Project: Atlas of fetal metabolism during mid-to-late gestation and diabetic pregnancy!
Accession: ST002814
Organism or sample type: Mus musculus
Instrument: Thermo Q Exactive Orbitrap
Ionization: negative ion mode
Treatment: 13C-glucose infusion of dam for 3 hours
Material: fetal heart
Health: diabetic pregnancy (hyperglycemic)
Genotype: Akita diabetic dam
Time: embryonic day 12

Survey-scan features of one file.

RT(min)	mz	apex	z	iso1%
6.33	359.1750	1.9e4	-	-
6.33	166.0601	1.8e4	-	-
6.33	258.0735	1.6e4	-	-
6.33	330.9982	1.5e4	-	-
6.38	135.0231	1.4e5	-	-
6.38	293.0476	1.3e5	-	-
6.38	321.1117	1.3e5	1	23
6.38	278.0551	1.2e5	-	-
6.38	210.9998	9.6e4	-	-
6.38	296.1336	9.0e4	-	-
6.38	372.1129	5.6e4	-	-
6.38	406.1461	4.8e4	-	-
6.38	157.0099	4.7e4	-	-
6.38	135.0367	4.2e4	-	-
6.38	267.0239	4.1e4	-	-
6.38	318.1018	3.5e4	-	-
6.38	227.1021	2.5e4	-	-
6.38	320.1082	1.8e4	-	-
6.38	390.0959	1.4e4	-	-
6.38	184.9754	1.3e4	-	-
6.44	303.0567	9.0e4	-	-
6.44	329.0975	6.9e4	-	-
6.44	158.9814	6.9e4	-	-
6.44	135.0477	6.3e4	-	-
6.44	182.9457	5.7e4	-	-
6.44	322.0809	5.4e4	-	-
6.44	346.1162	4.6e4	-	-
6.44	142.9155	4.6e4	-	-
6.44	140.9175	4.3e4	-	-
6.44	135.0398	4.2e4	-	-
6.44	207.0281	3.9e4	-	-
6.44	182.9797	3.8e4	-	-
6.44	182.9758	3.6e4	-	-
6.44	326.0874	2.8e4	-	-
6.44	456.1287	2.5e4	-	-
6.44	309.0619	2.5e4	-	-
6.44	184.9423	1.9e4	-	-
6.49	406.1267	1.3e5	1	21
6.49	182.9338	1.2e5	-	-
6.49	192.9868	1.1e5	-	-
